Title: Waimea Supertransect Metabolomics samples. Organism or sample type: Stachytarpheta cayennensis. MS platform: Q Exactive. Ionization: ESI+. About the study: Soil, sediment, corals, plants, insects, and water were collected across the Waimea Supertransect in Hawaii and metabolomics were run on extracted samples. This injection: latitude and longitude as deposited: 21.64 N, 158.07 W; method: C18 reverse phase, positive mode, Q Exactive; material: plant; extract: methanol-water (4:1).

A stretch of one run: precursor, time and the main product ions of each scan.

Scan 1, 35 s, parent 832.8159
90.9772|404 / 106.9510|297 / 158.9641|285 / 169.9862|105 / 174.9385|151 / 220.9336|277 / 226.9514|452 / 242.9254|634 / 272.9438|172 / 288.9201|1000 / 356.9067|155 / 378.8997|83 / 408.9192|64 / 424.8956|280

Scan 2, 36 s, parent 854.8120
169.9858|383 / 190.0512|459 / 198.0170|1000 / 206.0249|174 / 213.9913|207 / 242.9261|108 / 270.0393|153 / 345.0141|132 / 365.1060|149 / 373.0451|235 / 384.3040|82 / 445.0659|354 / 582.2867|66 / 614.4128|64

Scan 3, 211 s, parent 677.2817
242.1045|205 / 255.1134|226 / 267.1120|160 / 269.1275|306 / 271.1440|462 / 293.0917|252 / 295.1080|163 / 321.0878|236 / 339.0978|1000 / 341.1136|136 / 371.1231|197 / 397.1411|180 / 534.1866|430 / 641.2595|560

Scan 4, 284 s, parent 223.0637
91.0578|77 / 140.9616|159 / 153.0037|132 / 171.0139|281 / 176.9803|160 / 179.0549|99 / 197.0656|195 / 199.9968|146 / 205.1074|60 / 207.0324|77 / 209.0115|279 / 209.0438|72 / 210.9895|56 / 223.0636|1000

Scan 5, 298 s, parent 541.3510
97.9921|72 / 172.0284|174 / 190.0394|118 / 196.0277|162 / 200.0243|79 / 200.9532|113 / 214.0386|1000 / 232.0496|298 / 237.0554|60 / 242.0334|503 / 260.0444|139 / 436.2729|164 / 482.2793|603 / 541.3544|81

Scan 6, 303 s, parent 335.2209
79.0548|216 / 81.0341|184 / 81.0705|236 / 91.0547|190 / 93.0706|217 / 95.0499|271 / 105.0703|250 / 119.0860|187 / 121.0650|822 / 149.0597|427 / 151.1116|393 / 175.1483|235 / 317.2114|401 / 335.2196|1000

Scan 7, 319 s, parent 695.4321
225.0737|86 / 291.1197|37 / 309.1310|265 / 311.2210|88 / 389.1927|189 / 407.2039|919 / 425.2172|110 / 573.4717|31 / 695.4344|1000

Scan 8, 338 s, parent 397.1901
141.0231|58 / 143.0382|54 / 153.0226|76 / 159.0331|85 / 171.0328|242 / 189.0446|34 / 265.1472|53 / 305.1788|1000 / 315.1642|73 / 323.1892|327 / 333.1732|419 / 351.1846|951 / 369.1943|52 / 374.2020|64

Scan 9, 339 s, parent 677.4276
179.0680|49 / 200.9525|59 / 207.0627|62 / 233.1157|181 / 291.1203|319 / 292.3349|56 / 309.1323|113 / 311.2193|157 / 389.1939|1000 / 407.2044|438 / 495.2903|82 / 515.3188|649 / 521.3453|95 / 579.3449|98

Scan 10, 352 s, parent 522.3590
86.0971|107 / 124.9999|56 / 184.0735|1000 / 236.1496|124 / 504.3712|48

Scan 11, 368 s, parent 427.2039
268.2637|35 / 294.3158|70 / 313.2113|668 / 314.2686|135 / 359.2166|1000

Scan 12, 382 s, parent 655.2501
537.2236|1000 / 561.2222|74 / 581.2135|801 / 611.2572|113

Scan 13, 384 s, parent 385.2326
91.9492|38 / 324.3251|133 / 339.2270|1000 / 385.2328|800

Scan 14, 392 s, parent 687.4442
112.9997|31 / 148.0584|34 / 191.0675|157 / 257.1146|152 / 275.1254|202 / 303.1613|30 / 317.2104|91 / 335.2195|389 / 357.2040|435 / 375.2144|432 / 393.2265|41 / 483.7859|31 / 669.4328|89 / 687.4445|1000

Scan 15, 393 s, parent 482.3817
379.3182|331 / 395.3130|1000 / 482.3816|357

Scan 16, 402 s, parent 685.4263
211.0707|170 / 213.0499|108 / 287.1956|682 / 297.1076|113 / 315.1911|84 / 333.2010|645 / 371.1845|63 / 379.1847|51 / 389.1924|221 / 397.1965|136 / 542.5167|41 / 649.4026|58 / 667.4193|185 / 685.4268|1000

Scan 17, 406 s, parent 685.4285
273.1106|61 / 287.1971|41 / 291.1195|36 / 330.9092|26 / 333.2022|51 / 371.1825|182 / 389.1934|524 / 416.3111|26 / 553.8043|28 / 556.0450|23 / 590.1506|24 / 593.2369|26 / 685.4282|1000

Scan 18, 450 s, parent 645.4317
257.1125|74 / 287.1954|680 / 315.1915|77 / 333.2013|895 / 339.1913|36 / 357.2019|284 / 627.4181|82 / 645.4310|1000

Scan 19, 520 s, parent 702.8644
90.9772|376 / 158.9642|455 / 226.9515|1000 / 294.9388|34 / 362.9260|164 / 430.9133|34

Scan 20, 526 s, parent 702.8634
90.9772|396 / 158.9641|477 / 226.9515|1000 / 294.9393|34 / 362.9262|186 / 430.9160|46

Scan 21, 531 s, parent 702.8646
90.9772|366 / 158.9642|498 / 226.9514|1000 / 294.9394|44 / 362.9264|159 / 430.9132|53

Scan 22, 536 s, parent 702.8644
90.9772|430 / 158.9641|482 / 226.9515|1000 / 294.9391|43 / 362.9265|143 / 430.9132|31

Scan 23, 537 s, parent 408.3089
81.0191|744 / 94.0268|416 / 108.0425|92 / 122.0583|127 / 136.0736|169 / 150.0890|167 / 164.1044|195 / 178.1205|207 / 192.1361|115 / 206.1521|139 / 221.1750|227 / 248.1619|65 / 250.1775|1000 / 266.1722|279

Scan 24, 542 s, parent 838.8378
90.9772|314 / 158.9641|429 / 226.9514|1000 / 294.9398|54 / 362.9270|203 / 430.9140|197

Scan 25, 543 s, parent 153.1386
79.9971|13 / 88.0046|7 / 89.0025|127 / 98.0078|31 / 100.0143|8 / 101.0115|20 / 112.0182|20 / 117.9597|47 / 135.9702|24 / 140.9755|16 / 153.1387|1000

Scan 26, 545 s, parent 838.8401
90.9772|303 / 158.9641|381 / 226.9515|1000 / 294.9402|31 / 362.9260|248 / 430.9145|142

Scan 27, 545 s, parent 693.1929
226.9518|62 / 420.2301|96 / 421.2384|390 / 433.2398|57 / 434.2445|84 / 435.2541|88 / 449.2694|179 / 479.2439|197 / 493.2600|645 / 507.2758|146 / 547.1343|58 / 566.2886|489 / 620.1639|55 / 693.1934|1000

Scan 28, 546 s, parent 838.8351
90.9772|293 / 158.9641|453 / 226.9514|1000 / 362.9264|193 / 430.9134|176

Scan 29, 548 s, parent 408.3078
81.0192|1000 / 94.0267|379 / 122.0579|84 / 136.0734|81 / 150.0893|187 / 164.1050|237 / 178.1208|259 / 192.1362|179 / 206.1518|193 / 221.1745|396 / 236.1623|112 / 248.1633|72 / 250.1777|960 / 266.1720|334

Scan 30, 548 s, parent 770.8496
90.9772|419 / 158.9642|507 / 226.9516|1000 / 294.9391|48 / 362.9253|192 / 430.9171|105

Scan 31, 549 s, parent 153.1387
79.9973|12 / 88.0048|6 / 89.0025|122 / 98.0077|24 / 100.0142|9 / 101.0119|20 / 111.0669|6 / 112.0183|29 / 117.9598|44 / 135.9701|25 / 140.9754|11 / 153.1387|1000

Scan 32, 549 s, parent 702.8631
90.9772|409 / 158.9641|500 / 226.9515|1000 / 294.9395|46 / 362.9268|177 / 430.9150|56

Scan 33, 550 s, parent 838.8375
90.9771|332 / 158.9641|424 / 226.9514|1000 / 362.9262|235 / 430.9133|168

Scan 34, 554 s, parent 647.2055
420.2325|46 / 421.2380|181 / 433.2394|41 / 449.2693|78 / 479.2456|79 / 487.1338|29 / 493.2608|283 / 501.1488|74 / 507.2760|67 / 551.2688|35 / 566.2895|352 / 568.2920|40 / 574.1753|89 / 647.2058|1000

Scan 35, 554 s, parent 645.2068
79.9517|20 / 304.9113|34 / 420.2301|37 / 421.2386|145 / 433.2366|27 / 449.2704|108 / 479.2460|60 / 493.2588|250 / 499.1497|62 / 507.2772|74 / 566.2888|396 / 572.1780|71 / 645.2064|1000

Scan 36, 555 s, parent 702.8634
90.9771|392 / 158.9641|506 / 226.9515|1000 / 294.9390|40 / 362.9260|202 / 430.9145|34

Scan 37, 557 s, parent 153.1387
79.9974|8 / 88.0046|7 / 89.0025|100 / 98.0078|26 / 100.0145|6 / 101.0113|14 / 111.0920|6 / 112.0182|23 / 117.9599|40 / 118.9679|6 / 135.9700|21 / 140.9757|14 / 153.1387|1000

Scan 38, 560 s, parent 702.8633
90.9771|347 / 158.9641|442 / 226.9515|1000 / 362.9265|154 / 430.9160|47

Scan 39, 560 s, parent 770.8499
90.9771|386 / 158.9640|501 / 226.9514|1000 / 294.9405|36 / 362.9260|212 / 430.9139|88

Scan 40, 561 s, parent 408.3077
81.0191|917 / 94.0266|411 / 108.0423|76 / 136.0736|117 / 150.0889|167 / 164.1045|152 / 178.1207|134 / 192.1358|123 / 206.1520|155 / 221.1744|349 / 236.1639|67 / 248.1625|93 / 250.1775|1000 / 266.1723|192

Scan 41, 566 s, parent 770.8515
90.9772|327 / 158.9640|471 / 226.9514|1000 / 294.9383|36 / 362.9258|182 / 430.9120|100

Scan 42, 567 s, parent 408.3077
81.0191|813 / 94.0267|315 / 108.0423|83 / 136.0735|108 / 150.0889|155 / 164.1042|158 / 178.1204|168 / 192.1361|121 / 206.1514|167 / 221.1750|306 / 248.1613|91 / 250.1775|1000 / 266.1729|158 / 379.0866|74

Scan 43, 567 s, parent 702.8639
90.9771|373 / 158.9641|487 / 226.9514|1000 / 294.9375|35 / 362.9260|167 / 430.9115|37

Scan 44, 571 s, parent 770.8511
90.9772|382 / 158.9641|476 / 226.9514|1000 / 294.9391|37 / 362.9262|231 / 430.9157|76

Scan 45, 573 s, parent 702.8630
90.9772|391 / 158.9641|498 / 226.9515|1000 / 294.9386|39 / 362.9258|171 / 430.9114|42

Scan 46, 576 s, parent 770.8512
90.9772|347 / 158.9641|471 / 226.9515|1000 / 362.9262|181 / 430.9146|87

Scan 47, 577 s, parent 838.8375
90.9771|286 / 158.9641|459 / 226.9514|1000 / 294.9389|41 / 362.9261|224 / 430.9130|186

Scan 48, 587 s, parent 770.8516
90.9772|366 / 158.9641|514 / 226.9515|1000 / 294.9393|40 / 362.9263|185 / 430.9137|105

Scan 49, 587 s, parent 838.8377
90.9771|272 / 158.9641|432 / 226.9515|1000 / 294.9380|40 / 362.9261|234 / 430.9139|173

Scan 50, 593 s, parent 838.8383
90.9772|280 / 158.9642|435 / 226.9516|1000 / 294.9388|35 / 362.9263|234 / 430.9139|159

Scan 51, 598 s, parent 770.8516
90.9772|344 / 158.9641|467 / 226.9515|1000 / 294.9383|36 / 362.9262|212 / 430.9135|76

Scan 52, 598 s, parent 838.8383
90.9772|312 / 158.9642|441 / 226.9515|1000 / 294.9385|44 / 362.9264|250 / 430.9140|178

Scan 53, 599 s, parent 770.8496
90.9771|401 / 158.9641|522 / 226.9514|1000 / 294.9395|31 / 362.9263|201 / 430.9125|87

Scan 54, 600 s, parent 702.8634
90.9772|367 / 158.9641|475 / 226.9515|1000 / 294.9393|39 / 362.9262|175 / 430.9137|42

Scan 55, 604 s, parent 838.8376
90.9772|301 / 158.9641|451 / 226.9515|1000 / 294.9396|43 / 362.9263|209 / 430.9137|190

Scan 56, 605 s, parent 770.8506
90.9772|360 / 158.9642|471 / 226.9515|1000 / 362.9262|175 / 430.9133|104

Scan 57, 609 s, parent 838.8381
90.9771|324 / 158.9641|477 / 226.9514|1000 / 294.9384|43 / 362.9263|237 / 430.9135|172

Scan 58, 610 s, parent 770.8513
90.9771|347 / 158.9641|468 / 226.9514|1000 / 294.9379|32 / 362.9262|189 / 430.9134|84

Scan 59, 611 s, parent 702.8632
90.9772|410 / 158.9641|505 / 226.9515|1000 / 294.9384|45 / 362.9264|186 / 430.9142|44

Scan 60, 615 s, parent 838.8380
90.9772|296 / 158.9642|471 / 226.9515|1000 / 294.9396|46 / 362.9261|225 / 430.9134|156
